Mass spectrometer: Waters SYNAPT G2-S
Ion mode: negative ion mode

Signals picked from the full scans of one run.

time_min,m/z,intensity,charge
5.10,153.091,2.2e2,-
5.10,101.940,1.2e2,-
5.11,387.112,5.1e2,-
5.11,483.056,2.1e2,-
5.11,152.918,1.9e2,-
5.11,324.142,1.9e2,-
5.11,695.178,1.6e2,-
5.13,379.143,1.2e3,-
5.13,334.126,2.6e2,-
5.13,235.925,2.4e2,-
5.13,350.999,2.3e2,-
5.13,242.997,1.4e2,-
5.13,399.165,1.4e2,-
5.16,269.045,1.3e3,1
5.16,265.145,7.4e2,-
5.16,385.190,1.8e2,-
5.16,335.014,1.8e2,-
5.16,178.050,1.8e2,-
5.16,267.124,1.7e2,-
5.16,333.133,1.4e2,-
5.16,254.915,1.3e2,-
5.18,289.164,1.2e2,-
5.19,448.219,5.9e2,-
5.19,451.157,5.1e2,-
5.19,199.098,4.8e2,-
5.19,361.187,4.4e2,1
5.19,240.123,2.4e2,-
5.19,130.040,1.6e2,-
5.19,441.176,1.2e2,-
5.19,417.118,8.7e1,-
5.21,203.129,1.7e3,-
5.21,452.196,1.3e3,1
5.21,193.036,2.7e2,-
5.23,155.108,5.0e2,-
5.23,357.155,2.1e2,-
5.24,483.177,8.3e2,-
5.24,391.197,7.7e2,-
5.24,350.005,5.2e2,-
5.24,443.192,4.4e2,-
5.24,283.049,9.5e1,-
5.26,320.152,2.2e2,-
5.26,511.049,1.2e2,-
5.28,278.140,3.0e2,-
5.28,351.009,2.0e2,-
5.30,284.150,1.0e3,1
5.30,355.140,6.5e2,-
5.30,373.185,3.0e2,-
5.30,486.091,1.0e2,-
5.30,121.029,8.4e1,-
5.31,334.131,3.5e2,-
5.31,248.900,2.1e2,-
5.31,213.005,1.9e2,-
5.31,270.050,1.9e2,-
5.34,174.956,1.7e3,-
5.34,473.146,1.1e3,1
5.34,266.139,6.7e2,-
5.34,270.135,6.3e2,-
5.34,245.138,5.1e2,-
5.34,350.007,4.5e2,-
5.34,282.136,2.1e2,-
5.34,429.212,2.1e2,-
5.34,171.102,1.8e2,-
5.34,475.094,1.5e2,-
5.34,301.059,1.4e2,-
5.36,381.014,7.7e2,-
5.36,339.109,7.0e2,-
5.36,475.087,1.5e2,-
5.36,101.940,1.3e2,-
5.38,130.966,8.8e2,-
5.38,212.002,8.1e2,-
5.38,456.157,5.2e2,1
5.38,263.129,4.6e2,1
5.38,259.098,3.4e2,-
5.38,432.222,2.3e2,-
5.38,306.062,1.5e2,-
5.38,242.943,1.3e2,-
5.38,164.927,1.2e2,-
5.39,254.101,7.5e2,-
5.39,234.974,5.1e2,-
5.39,316.071,3.9e2,-
5.39,145.930,2.9e2,-
5.39,530.070,1.5e2,-
5.41,433.114,1.1e3,-
5.41,299.056,5.6e2,-
5.41,180.913,4.9e2,-
5.41,271.117,4.1e2,-
5.41,146.961,3.6e2,-
5.41,142.124,1.9e2,-
5.41,124.007,1.5e2,-
5.41,431.230,9.2e1,-
5.43,379.035,2.3e2,-
5.43,479.112,1.8e2,-
5.43,321.037,9.8e1,-
5.43,152.916,9.2e1,-
5.44,297.041,1.0e3,-
5.44,495.055,6.5e2,-
5.44,240.123,3.4e2,-
5.44,447.131,2.3e2,-
5.44,387.002,1.6e2,-
5.46,201.113,9.9e2,-
5.46,283.051,5.3e2,-
5.48,473.146,1.0e3,-
5.48,336.030,3.2e2,-
5.48,402.995,3.2e2,-
5.48,137.097,1.8e2,-
5.48,649.107,1.2e2,-
5.48,493.047,1.0e2,-
5.50,439.161,1.1e3,1
5.50,113.024,4.1e2,-
5.50,369.117,3.8e2,-
5.50,439.068,3.8e2,-
5.50,260.096,3.6e2,-
5.50,501.036,2.8e2,-
5.50,527.083,2.1e2,-
5.50,271.061,1.4e2,-
5.50,189.038,9.5e1,-
5.52,410.128,1.7e3,-
5.52,154.022,1.2e3,-
5.52,387.166,6.7e2,-
5.52,175.024,5.3e2,-
5.52,272.150,4.1e2,-
5.52,382.017,1.5e2,-
5.52,401.145,1.4e2,-
5.54,478.116,1.8e2,-
5.54,269.142,1.5e2,-
5.54,158.082,1.3e2,-
5.56,243.124,5.1e2,-
5.56,393.072,2.9e2,-
5.56,145.015,2.0e2,-
5.56,268.153,1.8e2,-
5.56,394.075,1.4e2,-
5.58,568.115,1.9e2,-
5.58,184.098,1.6e2,-
5.58,112.985,1.6e2,-
5.59,242.139,1.3e3,-
5.59,301.129,1.3e3,-
5.59,116.035,5.5e2,-
5.59,329.025,3.3e2,-
5.59,411.133,3.0e2,-
5.59,371.209,2.6e2,-
5.59,427.198,1.7e2,-
5.59,313.128,1.4e2,-
5.61,135.008,1.2e3,1
5.61,196.098,9.5e2,-
5.61,393.076,4.5e2,-
5.61,155.024,3.8e2,-
5.61,453.174,3.2e2,-
5.61,329.030,2.2e2,-
5.63,447.130,8.9e2,-
5.63,459.094,6.8e2,-
5.63,413.180,4.8e2,-
5.63,397.144,3.8e2,-
5.63,401.012,1.1e2,-
5.64,245.139,8.0e2,-
5.64,175.025,6.4e2,-
5.64,166.087,4.3e2,-
5.64,360.113,2.9e2,-
5.64,262.112,2.4e2,-
5.64,260.991,2.0e2,-
5.64,696.180,1.6e2,-
5.66,267.066,5.5e2,-
5.66,415.189,4.1e2,-
5.66,421.113,2.4e2,-
5.66,256.072,2.1e2,-
5.66,387.195,2.0e2,-
5.66,178.051,2.0e2,-
5.66,691.117,1.8e2,-
5.66,523.098,1.4e2,-
5.68,266.100,1.5e3,-
5.68,373.129,1.0e3,-
5.68,328.072,5.7e2,-
5.68,511.054,3.0e2,-
5.68,252.043,2.7e2,-
5.68,285.078,2.6e2,-
5.68,439.020,1.3e2,-
5.71,285.135,1.2e3,-
5.71,251.140,1.1e3,-
5.71,479.104,8.6e2,-
5.71,471.091,7.5e2,-
5.71,195.045,5.8e2,-
5.71,365.033,5.5e2,1
5.71,695.178,4.1e2,-
5.71,273.078,3.2e2,-
5.71,333.712,2.9e2,-
5.71,251.127,2.4e2,-
5.71,509.022,1.9e2,-
5.71,333.138,1.2e2,-
5.72,463.124,1.7e3,1
5.72,209.061,6.7e2,-
5.72,298.129,6.5e2,-
5.72,538.104,5.3e2,-
5.72,385.151,5.0e2,-
5.72,225.054,4.3e2,-
5.72,371.081,3.7e2,-
5.72,529.067,3.5e2,-
5.72,521.109,3.2e2,-
5.72,452.958,3.1e2,-
5.72,389.182,2.8e2,-
5.72,273.075,2.4e2,-
5.72,396.058,1.3e2,-
5.74,197.118,1.0e3,-
5.74,223.040,5.9e2,-
5.74,462.966,5.5e2,-
5.74,689.003,3.7e2,-
5.74,371.134,3.7e2,-
5.74,315.182,2.8e2,-
5.74,455.154,2.4e2,-
5.74,560.085,2.2e2,-
5.74,196.052,2.2e2,-
5.76,335.026,8.4e2,-
5.76,311.113,5.9e2,-
5.76,400.994,5.6e2,-
5.76,218.996,4.9e2,-
5.76,459.223,3.9e2,-
5.76,421.206,3.7e2,-
5.76,415.195,3.5e2,-
5.76,509.017,2.7e2,-
5.76,197.060,2.3e2,-
5.76,333.595,2.2e2,-
5.76,333.622,2.1e2,-
5.76,333.732,1.4e2,-
5.76,265.105,1.2e2,-
5.78,429.214,9.6e2,-
5.78,381.101,6.0e2,-
5.78,443.192,4.0e2,-
5.78,291.091,3.9e2,-
5.78,208.053,3.4e2,-
5.78,167.049,2.2e2,-
5.78,288.129,1.9e2,-
5.79,363.166,8.9e2,-
5.79,224.047,7.2e2,-
5.79,351.018,6.4e2,-
5.79,271.154,4.5e2,-
5.79,301.147,3.7e2,-
5.81,391.198,9.3e2,-
5.81,251.096,7.2e2,-
5.81,423.166,5.5e2,-
5.81,357.004,3.0e2,-
5.81,695.171,3.0e2,-
5.81,212.130,1.8e2,-
5.81,295.129,1.6e2,-
5.81,242.944,1.5e2,-
5.83,432.224,1.4e3,-
5.83,429.176,7.4e2,-
5.83,431.229,5.5e2,-
5.83,255.062,4.0e2,-
5.83,384.177,2.2e2,-
5.83,539.105,1.9e2,-
5.83,497.204,1.8e2,-
5.83,263.130,1.7e2,-
5.84,266.101,1.5e3,-
5.84,328.071,8.5e2,-
5.84,358.133,7.8e2,-
5.84,444.200,6.7e2,-
5.84,287.107,5.6e2,-
5.84,273.169,3.2e2,-
5.84,215.002,3.0e2,-
5.84,218.979,2.9e2,-
5.84,253.144,2.9e2,-
5.84,226.017,2.6e2,-
5.86,211.043,1.8e3,1
5.86,245.139,1.3e3,-
5.86,477.141,1.1e3,-
5.86,287.150,9.0e2,-
5.86,725.350,8.5e2,-
5.86,268.038,7.3e2,-
5.86,441.180,7.2e2,-
5.86,157.123,5.7e2,-
5.86,265.144,4.3e2,-
5.86,318.140,4.2e2,-
5.86,427.197,3.6e2,-
5.86,285.133,2.1e2,-
5.86,395.170,1.9e2,-
5.86,397.148,1.3e2,-
5.89,676.338,1.4e3,-
5.89,503.083,5.9e2,-
5.89,621.111,3.8e2,-
5.89,475.088,2.6e2,-
5.89,199.996,2.6e2,-
5.89,461.237,2.6e2,-
5.89,240.041,2.5e2,-
5.91,397.186,5.5e2,-
5.91,403.197,4.0e2,-
5.91,381.010,2.5e2,-
5.91,204.981,2.4e2,-
5.91,399.201,1.6e2,-
5.92,427.161,1.3e3,-
5.92,284.151,9.4e2,-
5.92,445.245,8.2e2,-
5.92,292.996,7.3e2,-
5.92,292.003,6.5e2,-
5.92,525.156,6.4e2,-
5.92,529.066,5.9e2,1
5.92,116.928,3.5e2,-
5.92,191.019,2.9e2,-
5.92,443.231,1.6e2,-
5.94,285.066,1.6e3,-
5.94,441.180,9.9e2,-
5.94,373.187,9.4e2,-
5.94,291.083,9.3e2,-
5.94,463.165,7.4e2,-
5.94,453.176,6.1e2,-
5.94,417.213,3.6e2,-
5.94,469.181,3.6e2,-
5.94,425.185,3.5e2,-
5.94,301.038,3.5e2,-
5.94,288.127,3.4e2,-
5.94,362.164,2.9e2,-
5.94,225.114,2.9e2,-
5.94,345.154,2.4e2,-
5.94,335.173,2.4e2,-
5.94,188.986,2.1e2,-
5.94,353.053,2.0e2,-
5.94,421.154,1.2e2,-
5.96,113.024,1.6e3,-
5.96,239.069,1.4e3,-
5.96,471.071,9.7e2,-
5.96,183.102,7.1e2,-
5.96,240.124,7.1e2,-
5.96,531.081,7.0e2,-
5.96,501.100,6.9e2,-
5.96,695.173,5.2e2,-
5.96,229.144,4.9e2,-
5.96,361.204,3.6e2,-
5.96,359.171,3.3e2,-
5.96,227.130,2.5e2,-
5.96,379.175,1.9e2,-
5.96,281.103,1.8e2,-
5.96,266.140,1.4e2,-
5.98,481.162,1.2e3,-
5.98,267.123,1.0e3,-
5.98,155.107,9.8e2,-
5.98,299.056,4.8e2,-
5.98,558.138,4.5e2,-
5.98,359.136,4.0e2,-
5.98,193.035,3.5e2,-
5.98,471.083,3.0e2,-
5.98,446.249,2.6e2,-
5.98,378.159,2.2e2,-
5.99,197.154,9.6e2,-
5.99,404.175,9.2e2,1
5.99,232.995,5.1e2,-
5.99,221.116,4.8e2,-
5.99,358.133,3.9e2,-
5.99,403.160,2.9e2,-
5.99,261.007,2.0e2,-
5.99,112.985,1.3e2,-
5.99,497.205,1.3e2,-
5.99,387.239,1.0e2,-
6.01,463.127,1.2e3,-
6.01,269.140,7.4e2,-
6.01,230.140,6.7e2,-
6.01,407.173,6.6e2,-
6.01,266.101,6.3e2,-
6.01,200.130,6.2e2,-
6.01,413.181,5.6e2,1
6.01,311.113,5.2e2,-
6.01,409.187,4.8e2,-
6.01,461.110,4.2e2,-
6.01,509.040,3.8e2,-
6.01,579.117,3.3e2,-
6.01,477.177,3.0e2,-
6.01,231.033,2.9e2,-
6.03,557.134,1.1e3,-
6.03,268.155,1.0e3,-
6.03,463.121,6.5e2,-
6.03,217.018,4.8e2,-
6.03,525.035,4.3e2,-
6.03,187.097,3.6e2,-
6.03,258.991,3.3e2,-
6.03,270.171,3.2e2,-
6.03,184.099,2.1e2,-
6.04,349.003,1.6e3,-
6.04,431.229,1.3e3,-
6.04,281.140,1.3e3,-
6.04,457.207,1.3e3,-
6.04,298.131,1.1e3,-
6.04,455.191,8.9e2,-
6.09,387.167,1.3e3,-
6.09,435.027,1.3e3,3
6.09,435.160,1.1e3,-
6.11,438.686,1.5e3,-
6.11,439.378,1.3e3,-
6.11,434.967,1.2e3,-
6.11,689.693,1.2e3,-
6.11,690.069,1.2e3,-
6.11,690.265,1.0e3,-
6.11,688.838,8.5e2,-
6.11,437.525,8.1e2,-
6.11,437.587,7.7e2,-
6.11,910.121,7.6e2,-
6.11,909.014,7.6e2,2
6.11,908.145,4.9e2,3
6.12,437.937,1.8e3,-
6.12,438.904,1.8e3,-
6.12,689.970,1.7e3,2
6.12,439.103,1.7e3,-
6.12,438.651,1.6e3,-
6.12,437.879,1.5e3,-
6.12,909.174,1.4e3,2
